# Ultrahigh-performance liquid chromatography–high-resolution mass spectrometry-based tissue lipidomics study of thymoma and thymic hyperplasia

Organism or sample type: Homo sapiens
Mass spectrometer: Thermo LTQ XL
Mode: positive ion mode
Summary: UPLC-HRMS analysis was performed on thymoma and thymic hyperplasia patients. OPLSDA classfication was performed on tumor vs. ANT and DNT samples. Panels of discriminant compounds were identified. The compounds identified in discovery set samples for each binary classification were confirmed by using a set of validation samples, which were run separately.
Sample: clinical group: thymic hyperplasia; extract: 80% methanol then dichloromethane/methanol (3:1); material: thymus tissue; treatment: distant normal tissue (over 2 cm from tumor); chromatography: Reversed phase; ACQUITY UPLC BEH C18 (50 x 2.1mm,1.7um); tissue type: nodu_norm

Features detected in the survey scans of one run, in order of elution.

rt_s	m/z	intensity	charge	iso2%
863	846.680	3.6e3	-	-
864	752.638	1.5e4	1	-
864	429.372	6.7e3	-	-
864	437.344	5.1e3	-	-
864	624.628	5.0e3	-	-
865	778.654	1.0e4	-	-
865	1000.787	5.3e3	-	-
865	790.567	4.5e3	-	-
866	789.685	1.7e4	1	-
866	204.123	5.1e3	-	-
866	104.115	5.1e3	-	-
866	806.647	4.8e3	-	-
866	250.972	4.2e3	-	-
866	194.060	3.9e3	-	-
866	172.097	3.8e3	-	-
866	744.562	3.6e3	-	-
866	811.683	3.4e3	-	-
867	750.562	5.1e3	-	-
867	453.387	4.4e3	-	-
868	199.999	9.2e3	-	-
868	385.341	5.4e3	-	-
868	593.596	5.3e3	-	-
868	827.698	5.2e3	-	-
868	783.609	4.4e3	-	-
868	130.050	4.4e3	-	-
868	131.118	4.0e3	-	-
868	808.617	3.9e3	-	-
869	608.597	1.3e4	1	-
869	685.434	7.7e3	-	-
869	592.605	5.8e3	-	-
869	384.313	5.7e3	-	-
869	546.487	5.2e3	-	-
869	180.081	4.2e3	-	-
870	404.313	5.8e3	-	-
870	788.588	4.8e3	-	-
870	284.295	4.5e3	-	-
870	294.982	3.7e3	-	-
871	198.127	1.4e4	-	-
871	174.113	5.9e3	-	-
871	779.657	5.5e3	-	-
872	772.613	5.9e3	-	-
872	783.653	4.4e3	-	-
872	406.343	3.9e3	-	-
872	951.727	3.9e3	-	-
872	117.102	3.7e3	-	-
872	473.395	3.5e3	-	-
873	878.698	1.2e4	1	-
873	604.601	7.2e3	-	-
873	287.074	5.3e3	-	-
873	338.321	4.2e3	-	-
873	187.047	4.2e3	-	-
873	178.159	3.5e3	-	-
874	1002.866	6.8e3	-	-
874	635.500	6.2e3	-	-
874	694.596	5.9e3	-	-
874	745.594	5.9e3	-	-
874	406.339	5.3e3	-	-
874	821.705	4.1e3	-	-
874	331.340	3.7e3	-	-
875	423.306	1.8e4	-	-
875	614.571	1.8e4	-	-
875	754.618	1.4e4	-	-
875	522.596	1.2e4	-	-
875	771.610	8.7e3	-	-
875	852.683	7.1e3	-	-
875	119.089	6.3e3	-	-
875	787.582	6.1e3	-	-
875	719.628	6.0e3	1	-
875	960.749	5.5e3	-	-
875	660.639	5.3e3	-	-
875	232.050	4.0e3	-	-
875	284.332	3.8e3	-	-
875	915.600	3.8e3	-	-
875	401.373	3.8e3	-	-
875	834.679	3.4e3	-	-
876	766.654	3.0e4	-	-
876	792.670	1.8e4	1	-
876	740.639	1.0e4	-	-
876	661.515	8.3e3	-	-
876	338.334	8.3e3	-	-
876	796.665	6.9e3	-	-
876	186.149	4.7e3	-	-
876	280.264	4.4e3	-	-
876	776.654	4.3e3	-	-
876	750.623	4.2e3	-	-
876	197.027	3.7e3	-	-
877	645.541	1.5e4	1	-
877	666.602	1.3e4	-	-
877	814.602	6.9e3	-	-
877	797.626	6.7e3	-	-
877	808.664	6.3e3	-	-
877	275.278	6.1e3	-	-
877	934.735	4.5e3	-	-
877	190.107	4.0e3	-	-
877	828.684	3.8e3	-	-
877	718.537	3.8e3	-	-
878	384.335	2.1e4	1	-
878	619.526	1.8e4	1	-
878	1047.795	8.2e3	-	-
878	795.689	6.2e3	-	-
